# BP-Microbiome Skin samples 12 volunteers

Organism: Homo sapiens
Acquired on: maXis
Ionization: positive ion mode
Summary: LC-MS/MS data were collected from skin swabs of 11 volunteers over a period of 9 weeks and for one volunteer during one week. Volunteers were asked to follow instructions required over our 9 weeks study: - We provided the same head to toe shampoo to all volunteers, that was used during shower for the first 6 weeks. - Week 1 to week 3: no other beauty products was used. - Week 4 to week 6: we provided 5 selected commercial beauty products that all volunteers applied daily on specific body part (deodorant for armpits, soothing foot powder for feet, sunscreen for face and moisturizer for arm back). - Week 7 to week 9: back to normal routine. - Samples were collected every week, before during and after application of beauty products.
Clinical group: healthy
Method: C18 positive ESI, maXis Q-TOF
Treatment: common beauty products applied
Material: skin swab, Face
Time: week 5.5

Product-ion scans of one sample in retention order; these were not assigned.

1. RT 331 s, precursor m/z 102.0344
79.0187	395
97.0276	612
99.5275	999

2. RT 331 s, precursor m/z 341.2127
114.0938	416
125.0979	399
149.1107	231
187.1528	271
217.1432	179
245.1508	352
280.2519	243
291.1043	283
294.0967	179
300.9201	364
305.1976	248
307.2326	283
308.2963	370
319.1515	283
323.1951	364
325.2641	191
327.1671	312
341.2105	999

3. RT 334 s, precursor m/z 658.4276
109.0982	244
123.1189	287
125.1291	282
129.0938	282
133.0836	277
184.1113	253
187.0822	258
199.1767	306
225.2232	272
263.1106	268
279.1417	244
279.2911	320
305.2256	268
326.3042	306
328.1245	229
329.2598	277
337.1022	401
339.1086	263
344.3160	999
346.2286	244
348.2326	244
419.3273	244
460.0466	239
505.1558	234
522.4816	234
537.2711	277
552.2437	282
619.2617	325

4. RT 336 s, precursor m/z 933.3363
150.0665	70
208.1402	75
249.0432	81
265.0362	68
267.0545	90
268.0573	106
285.0675	87
332.1431	68
337.1070	148
339.1961	72
345.0770	75
371.0764	195
374.8967	76
389.0910	125
451.0335	170
459.8508	86
469.0449	373
470.0483	87
619.2234	999
620.2271	595
620.3807	70
621.2375	176
637.2338	336
638.2275	78
639.2354	87
669.2291	78
710.4017	87
933.3407	71

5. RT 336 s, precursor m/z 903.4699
120.9594	51
121.9585	43
160.9881	47
275.0550	50
283.0300	55
284.1967	83
285.1859	74
289.1467	119
300.8792	61
301.2166	65
311.1962	47
325.1104	44
328.0527	85
337.1049	999
337.1890	43
338.1080	210
339.1173	84
340.2147	57
451.0373	54
469.0472	192
471.0618	46
517.2920	45
587.3393	43
619.2210	294
620.2328	118
621.2230	69
637.2343	78
901.4872	49

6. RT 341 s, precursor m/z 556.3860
93.0847	474
107.0851	999
132.9872	316
143.1100	341
145.0508	449
145.0987	424
173.1421	360
177.1118	348
181.0436	430
181.0864	379
189.0887	310
211.0668	398
212.1397	354
219.1339	341
284.9673	322
348.2917	303
371.3174	335
372.2219	379
375.2581	297
379.2544	335
383.2680	303
398.2552	348
418.2408	303
454.7700	341
461.2537	316
487.3448	367
523.3176	297
541.3610	424

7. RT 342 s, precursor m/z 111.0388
74.9773	401
79.0205	585
87.0048	473
88.0242	999
93.0674	243
99.0165	394
100.0259	473
109.0379	559
111.0356	355

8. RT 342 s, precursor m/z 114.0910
107.0522	242
114.0922	999

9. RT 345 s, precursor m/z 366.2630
88.0416	550
101.0605	415
107.9653	296
110.1013	457
137.0736	525
158.0831	339
191.1253	483
199.1700	406
209.1363	339
219.2046	347
237.2138	440
263.0782	415
263.2169	347
267.2509	457
299.1985	356
301.3239	474
302.2563	517
321.2967	635
330.2668	576
345.1270	347
347.2242	330
348.2571	719
349.2637	423
351.2289	626
356.1978	719
357.2566	449
358.8026	372
366.2642	999

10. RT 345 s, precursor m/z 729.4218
85.0311	500
124.0861	590
132.0879	599
145.0487	736
146.0918	654
163.0591	518
173.0480	636
175.1332	518
189.1462	436
196.0402	454
245.1229	500
273.1524	554
275.1635	490
290.0912	509
295.9886	481
302.1665	445
325.1317	999
361.2733	463
372.2758	481
405.3177	509
406.3127	472
412.2415	581
500.1105	599
525.3207	509
551.3562	500
584.9723	463
600.3620	608
727.4092	472

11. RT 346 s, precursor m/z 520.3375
90.0809	680
111.0776	436
133.0997	638
143.1062	563
144.1569	521
147.1197	521
159.1168	839
184.0728	999
208.0998	500
223.1396	617
239.1221	712
263.0783	510
264.9582	457
278.7133	797
283.1548	446
306.2092	478
343.1651	595
374.2115	563
395.4793	584
414.1004	425
426.2720	436
463.2414	457
487.4021	446
498.4981	500
504.3295	478
507.5047	946
518.3184	468
518.4179	457

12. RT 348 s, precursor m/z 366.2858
126.1027	389
137.1272	271
165.0872	327
172.1183	314
175.1464	351
177.1278	265
187.0251	456
196.0431	271
199.1681	999
235.0846	278
237.2292	432
244.1405	462
246.2198	265
251.1510	321
267.1568	271
268.2301	247
285.2394	271
291.1995	302
295.1104	197
319.1482	302
327.0810	197
329.2670	302
331.1744	358
336.0399	339
347.1317	314
349.2538	370
350.2628	444
350.3169	339

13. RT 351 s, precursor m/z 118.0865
117.0515	151
118.0863	999
118.1200	151

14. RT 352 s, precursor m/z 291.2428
87.0530	89
95.0920	93
98.0949	93
107.0881	116
116.8774	83
122.1033	86
135.0493	87
135.1174	89
138.1323	79
140.0690	76
141.1044	198
142.0996	76
149.1344	183
150.1321	87
153.0865	90
163.1485	165
167.1215	80
175.1490	113
209.1679	78
210.1725	100
223.1809	82
231.2110	185
235.1821	134
248.2344	117
255.2346	89
256.2456	119
274.2149	106
291.2430	999

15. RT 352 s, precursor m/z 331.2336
95.0862	331
105.0362	375
111.0461	375
112.0834	271
131.0845	201
149.0603	999
155.1125	423
165.1281	206
213.0412	217
215.1880	239
218.1972	342
224.1474	255
249.1857	326
249.2454	423
268.2537	266
271.2025	836
271.2566	402
272.2037	304
272.2562	271
273.2148	326
279.2346	315
295.2161	304
297.2485	310
313.1849	239
313.2623	386
315.1974	223
315.2393	304
329.3102	538

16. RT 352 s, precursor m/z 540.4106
89.0574	424
115.0748	460
133.0996	503
140.0666	453
143.0729	453
143.1136	367
147.0184	402
157.1232	460
184.0708	439
214.1801	503
215.1617	769
223.0565	381
229.0822	381
239.1282	410
249.1857	439
278.0764	367
289.1303	395
296.2212	424
314.8477	374
357.2528	424
367.1309	359
484.3040	431
498.4935	446
505.3031	359
507.5220	417
523.3869	381
525.3936	367
540.4139	999

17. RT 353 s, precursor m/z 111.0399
90.0091	442
99.0140	999

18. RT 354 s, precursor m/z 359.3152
89.0705	464
105.0337	515
112.0873	474
113.0906	515
115.0406	575
125.1445	515
149.0670	474
161.1290	717
163.1186	626
194.9283	444
209.1505	626
262.2758	424
264.1400	414
275.1502	535
276.1635	535
281.1611	535
293.1769	444
294.2086	605
306.2577	494
317.1586	535
326.2292	404
329.1548	434
340.2837	404
341.2415	515
347.1943	404
357.1461	525
357.2413	444
359.3141	999

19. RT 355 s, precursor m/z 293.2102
90.9773	78
107.0644	426
127.1136	382
149.1276	556
160.0683	573
167.1213	356
205.1989	321
221.1187	521
221.2488	130
239.1801	469
248.1979	356
257.2158	999
275.2226	339
275.2490	426
277.1817	469
277.8308	269
283.0742	469
285.9915	191
291.1990	513

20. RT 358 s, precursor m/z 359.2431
99.0461	719
107.0500	731
111.0837	792
131.0343	585
131.0525	609
163.0855	926
176.9688	633
184.2135	779
201.1469	475
201.7846	792
217.1518	560
241.1488	573
242.1995	487
245.2191	463
248.2386	500
263.2392	487
277.2248	292
289.2314	512
296.9877	512
318.1860	621
319.1796	731
324.2607	560
325.1981	706
325.2451	999
325.2782	743
327.2531	487
343.2125	512
343.2420	439

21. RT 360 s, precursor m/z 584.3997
85.0274	744
145.0513	457
147.0545	292
163.0593	999
174.0824	231
180.0793	236
201.1245	269
208.1083	231
210.1206	212
225.1037	316
237.1494	231
253.1996	231
259.2327	264
269.1749	245
273.1293	236
289.0959	221
291.1993	245
308.1078	278
308.2195	236
315.1856	221
316.3308	250
325.1231	349
326.1071	221
340.2178	236
405.3294	320
481.3248	250
545.3369	217
584.4048	278

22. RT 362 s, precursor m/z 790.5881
115.0745	418
123.0430	361
133.0881	340
173.1708	482
175.1344	475
176.1474	390
179.1414	411
259.1591	340
259.9886	376
270.1902	418
288.1845	333
319.1905	369
319.2438	361
349.2867	340
357.1587	432
396.2740	369
412.7500	411
415.2133	404
477.0731	347
512.2891	361
521.2595	397
563.3846	376
585.3422	347
608.3765	347
622.3519	347
655.4020	340
773.5545	397
790.5933	999

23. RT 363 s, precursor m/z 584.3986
85.0256	188
109.0711	199
127.0365	423
128.0410	232
145.0497	601
163.0619	999
164.0594	199
181.0784	188
183.0795	170
190.0549	188
227.2024	177
228.1968	195
232.1856	228
273.2180	203
274.1487	203
301.1340	188
307.1873	181
312.2884	210
363.2179	199
387.3093	177
405.3212	246
411.2450	232
425.2646	192
503.3487	181
525.2430	188
527.4094	203
531.4117	206
568.3766	185

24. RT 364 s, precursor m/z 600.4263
97.0267	189
107.0851	199
112.0834	192
118.0797	199
209.1133	203
227.1455	199
227.1991	999
228.1383	196
228.2044	302
247.1345	182
267.2281	251
342.2082	165
357.1438	223
378.8364	233
382.2296	165
389.2849	316
409.1474	161
416.2714	185
517.3718	367
518.3711	278
531.1872	206
548.4238	216
572.2858	179
582.4075	189
583.3996	196
585.3761	199
585.4194	185
597.3214	189

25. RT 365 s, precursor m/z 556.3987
96.0832	420
99.0798	496
125.0979	541
133.0836	602
143.1037	473
147.0979	389
159.1117	458
199.1082	397
214.1597	404
227.1978	999
236.1586	435
251.0816	450
257.1405	397
277.1125	389
367.1880	389
386.2394	381
451.2075	442
459.2834	404
473.3356	595
474.3421	389
475.3380	397
486.7920	595
521.3096	381
538.3818	412
539.3858	663
540.3856	526
541.3380	420
553.2902	412

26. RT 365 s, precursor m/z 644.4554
109.0670	250
137.0945	235
157.1294	304
169.1036	284
189.0996	255
191.1500	235
217.1286	230
227.1987	999
241.1552	250
255.2377	264
275.1997	269
319.1906	245
322.2095	284
323.1737	304
347.2945	343
351.1804	264
365.2629	274
373.1315	328
389.2379	284
398.3426	313
405.2882	255
465.3015	328
474.2723	304
500.3504	255
543.3194	230
571.3113	348
612.4041	230
644.4630	465

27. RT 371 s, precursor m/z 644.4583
89.0612	289
117.0968	192
121.9650	137
122.0704	214
133.0840	610
164.1002	209
177.1138	267
207.0773	167
209.1536	137
215.1035	152
227.2010	999
228.2052	389
229.2066	271
286.3417	222
292.2871	145
295.1684	150
300.2414	142
308.1744	145
310.2088	137
333.1453	177
359.2735	147
418.3142	155
422.3451	167
423.2403	140
435.2252	140
627.4243	720
628.4370	189
644.4528	735

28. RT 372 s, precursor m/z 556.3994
116.0814	127
123.0850	145
133.0836	129
137.0155	124
149.1375	131
150.0614	150
175.1332	162
184.9754	131
200.1307	143
209.1536	150
227.2011	999
228.2058	204
243.1660	164
291.1986	253
308.7294	124
329.2633	134
335.1439	148
349.1680	145
394.7245	162
433.3253	136
507.3832	129
508.3778	141
508.8755	129
525.2888	129
536.9807	134
539.3770	518
540.3835	265
554.1950	199

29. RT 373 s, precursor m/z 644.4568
119.0516	136
155.0630	126
161.0989	138
171.0922	116
177.1108	114
188.1059	138
191.1500	122
206.0886	114
227.2031	999
229.2025	159
235.1333	118
282.2523	126
287.1731	132
327.2319	132
333.1449	448
334.1497	159
372.2336	111
427.3028	114
433.2945	126
496.3609	116
527.1402	116
561.4472	136
562.4133	130
627.4269	155
628.4183	184
639.1925	120
642.4595	124
644.4584	184

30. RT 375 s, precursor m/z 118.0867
117.6954	100
118.0864	999

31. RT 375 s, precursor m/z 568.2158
104.8606	145
107.0891	191
113.0577	184
140.0641	155
149.0597	151
163.0627	155
183.1816	194
193.0842	168
201.1639	191
205.1136	214
209.1568	204
239.1280	194
295.1544	194
295.2364	151
298.2465	155
311.2282	194
391.7007	164
443.2114	151
455.1980	151
479.2812	151
484.3211	161
487.3581	999
487.4029	168
487.4402	184
488.3695	556
511.1602	181
539.2398	161
565.3491	158

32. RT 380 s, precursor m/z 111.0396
87.0039	397
97.0405	376
98.5154	383
99.5316	431
108.5373	999

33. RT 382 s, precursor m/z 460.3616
127.0756	366
133.0881	355
152.0625	371
188.1273	999
189.1362	232
201.1246	242
202.9783	237
206.1360	237
208.1370	283
210.1177	242
225.1813	288
234.8681	263
286.2440	299
301.3065	247
303.2420	268
331.0547	263
363.3126	252
364.3111	381
380.3352	288
391.2642	299
405.1281	247
421.1853	273
423.3054	252
425.3406	237
437.1929	304
437.2469	258
444.2542	304
460.3621	263

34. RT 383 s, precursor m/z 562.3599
89.0605	270
121.0672	274
124.0808	294
127.1423	239
133.0856	952
168.1020	251
177.1109	599
179.1069	294
199.1222	306
221.1323	294
222.1369	266
223.0593	243
247.2046	392
256.8281	278
264.1529	364
271.1059	255
311.6984	306
345.8695	243
349.1938	313
385.3139	247
451.2326	262
465.3845	705
482.4087	999
483.4062	631
516.6086	278
525.2976	364
555.3776	259
557.3751	259

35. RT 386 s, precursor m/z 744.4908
103.0749	221
119.0538	163
131.0799	150
133.0905	271
146.0942	214
155.0951	190
168.1014	174
177.1092	256
178.1213	155
183.1387	192
221.1521	150
222.1429	177
239.2296	174
247.2079	419
265.1718	179
273.2180	280
282.2055	153
291.2323	282
344.7356	192
385.2009	174
435.6938	153
493.8174	148
629.0803	153
649.4486	182
678.3696	150
731.4596	163
735.9772	409
744.4897	999

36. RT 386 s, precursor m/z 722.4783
89.0630	259
121.0625	752
133.0850	608
155.1039	267
177.1105	423
192.1104	234
233.1165	284
239.0912	313
255.1647	308
267.0819	251
279.0518	267
291.2369	493
292.2417	234
335.2567	263
353.2511	341
355.2267	234
371.2155	395
460.2937	259
497.4820	292
601.4274	765
602.4156	354
627.3812	251
641.4786	452
713.9683	526
714.4581	362
719.5280	263
720.5518	304
722.4785	999

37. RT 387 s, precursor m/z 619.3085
81.0711	19
89.0573	29
109.0316	19
133.1133	19
162.0969	19
165.0911	16
185.1132	17
199.1306	16
221.1410	23
244.1837	17
245.1414	17
253.0414	16
265.1089	26
283.1077	17
294.2091	16
309.1275	28
316.1822	17
347.2794	18
434.9842	23
493.0752	16
499.3591	110
500.3627	37
515.3510	23
567.4307	19
585.4120	21
587.3398	17
617.3694	19
619.3090	999

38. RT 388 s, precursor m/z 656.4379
89.0631	50
90.0639	63
96.0638	56
99.0463	40
99.0806	67
177.1149	67
183.2088	40
188.1033	41
199.1308	49
221.1380	54
227.1982	272
247.2020	58
273.2037	43
291.2233	39
298.2297	42
317.7009	53
335.7630	47
371.1543	48
377.2404	61
451.2289	39
517.3731	40
557.5072	51
561.3992	999
562.4016	228
575.4125	116
576.4197	87
577.3824	40
656.4409	182

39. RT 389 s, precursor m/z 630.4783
87.0503	404
89.0598	513
111.0713	371
133.0862	584
165.0924	317
189.1244	344
201.1107	426
207.0545	295
245.1449	306
246.9191	322
287.1834	371
307.2399	300
319.2157	502
319.2619	289
320.1683	295
323.1918	339
343.2278	300
352.7434	295
368.2480	289
401.2366	300
423.2036	328
513.3715	590
550.0642	317
581.4200	317
593.6980	431
598.3669	508
626.4110	437
630.4748	999

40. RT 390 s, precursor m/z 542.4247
80.0559	448
91.0533	333
103.0346	346
115.1140	359
129.0622	391
133.0892	435
136.1257	378
147.0763	352
153.0915	352
170.9935	378
177.1150	346
188.1060	359
193.0540	340
235.1304	365
291.2165	352
291.2437	500
343.2278	371
371.1683	371
409.0954	359
464.1362	359
473.2861	378
483.8450	378
492.3654	371
505.1291	468
519.0067	359
525.3934	602
526.3977	775
542.4257	999

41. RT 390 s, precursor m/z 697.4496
89.0624	121
133.0871	539
140.0667	124
164.1003	128
169.1968	101
177.1115	335
191.1529	155
213.0703	128
213.2155	113
257.2523	115
259.2597	100
263.0881	105
323.9929	109
327.2033	182
437.3346	103
561.4033	199
583.4415	159
584.4458	122
600.4662	999
600.5438	103
600.5815	101
601.4717	657
602.4793	163
605.4264	119
614.4788	218
615.4843	159
619.4338	144
677.3729	138

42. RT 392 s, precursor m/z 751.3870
161.0660	122
166.0848	133
239.1312	113
272.2167	119
295.1238	96
306.3100	96
311.2542	122
355.1404	124
358.1363	132
378.2756	100
389.2575	130
407.2717	102
410.2769	154
413.1945	187
472.5681	96
576.0633	104
587.4200	102
588.4536	115
617.2595	98
631.4299	135
649.4397	98
650.4477	269
651.4572	167
658.5092	172
668.4904	98
691.2606	104
744.4178	109
751.3884	999

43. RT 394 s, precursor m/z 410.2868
89.0629	235
93.0711	186
97.0677	173
108.0416	134
108.0560	85
120.0905	140
190.0930	183
193.1227	147
211.1503	180
226.1217	108
239.1462	147
252.1502	235
264.2657	140
280.2183	163
282.2452	176
297.1673	150
302.2558	137
308.1598	163
308.2226	166
311.2552	251
314.1139	160
364.8864	160
371.1675	157
395.1703	225
395.2493	193
402.2239	147
405.7120	114
410.2894	999

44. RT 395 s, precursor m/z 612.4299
85.0292	179
95.0841	175
97.0261	516
107.0870	185
127.0401	440
133.0880	202
137.1316	179
144.0612	202
145.0501	559
163.0593	999
164.0643	175
175.0909	202
189.0393	195
193.1586	222
207.1399	189
213.1570	192
221.1364	192
231.1384	215
238.1635	185
243.1471	232
243.2029	205
271.1678	192
297.2390	314
352.2612	179
411.2083	185
495.3642	185
609.3113	199
612.4326	367

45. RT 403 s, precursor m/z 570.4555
89.0600	868
99.0422	401
109.1001	434
113.0556	516
127.1467	385
133.0873	786
151.1127	540
155.0975	385
158.9411	467
178.1211	622
199.1221	557
208.1311	442
227.1933	901
261.1405	549
283.1924	385
296.8440	393
359.3146	524
363.2498	467
385.1707	729
385.2045	442
451.3254	393
485.7659	410
501.2443	483
507.1902	393
534.3806	581
553.4286	631
555.4434	410
570.4537	999

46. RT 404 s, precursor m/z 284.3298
82.9470	76
85.1026	147
113.1361	114
116.9827	57
128.0209	104
139.1117	87
141.1793	59
143.1014	77
149.1302	46
153.1234	79
163.1441	60
165.1664	62
167.1421	67
171.0714	88
175.1464	79
185.1566	71
195.1755	65
201.0034	46
205.1964	48
213.1892	150
231.2174	73
241.1614	77
247.9634	97
249.1513	108
249.2203	94
265.2495	96
266.2282	63
284.3317	999

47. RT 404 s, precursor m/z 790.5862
117.0903	180
127.1474	116
133.0866	245
172.1443	162
189.0532	157
221.1488	131
235.1333	170
285.1454	121
291.1655	118
293.1125	131
305.2151	149
332.3475	126
365.3087	134
383.1823	278
384.2926	144
386.1884	221
401.2722	188
409.1194	185
438.2870	142
450.2833	170
463.2456	131
487.2441	139
519.0970	134
604.3237	118
693.4788	131
786.5117	121
787.0470	126
790.5843	999

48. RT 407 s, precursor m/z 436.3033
89.0630	62
109.1147	37
125.0423	41
127.1137	37
133.0836	98
170.1185	50
177.1156	40
195.1227	40
210.1178	58
227.1965	42
239.1543	82
245.1571	54
249.1073	44
257.2298	55
273.1655	39
306.2527	46
335.2057	41
371.1642	34
380.1532	41
389.3163	42
405.1802	43
416.1781	36
417.3266	40
419.1927	34
421.3493	160
422.3531	59
434.1846	62
436.3033	999

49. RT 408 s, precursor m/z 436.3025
85.1045	105
108.0893	130
147.1148	101
171.0636	66
173.1003	135
175.1490	107
177.1093	171
195.0423	100
221.1338	79
239.1535	105
241.2201	100
249.0383	73
317.2368	77
336.1856	107
339.2141	69
359.2509	103
364.2608	145
373.1935	83
395.1552	66
399.2360	107
404.2365	75
415.1690	96
417.1684	85
417.2780	71
421.3049	135
421.3525	353
422.3542	116
436.3014	999

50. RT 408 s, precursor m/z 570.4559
83.0484	96
89.0614	105
117.0903	103
133.0860	241
141.1604	112
175.1359	96
177.1129	178
201.1106	108
210.1149	126
224.9279	196
228.1204	120
229.8983	93
234.1467	93
260.1459	91
272.2004	94
292.0855	110
317.8283	103
333.2686	115
487.3558	241
488.3683	220
491.4041	94
516.3560	127
535.3954	105
539.4897	108
553.4329	374
554.4372	105
567.8008	114
570.4551	999

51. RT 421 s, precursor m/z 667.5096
118.0861	104
139.1082	108
170.0846	99
170.1183	123
176.9953	123
190.1342	97
195.1836	150
219.0867	142
239.1371	135
261.0441	95
271.1942	116
284.2059	144
309.1973	131
337.1116	193
339.2520	716
340.2585	400
342.1270	155
342.3881	123
343.2286	106
351.2479	999
352.2534	631
383.2677	119
496.1301	119
593.0626	114
606.3822	99
618.3802	97
645.3383	123
665.5215	99
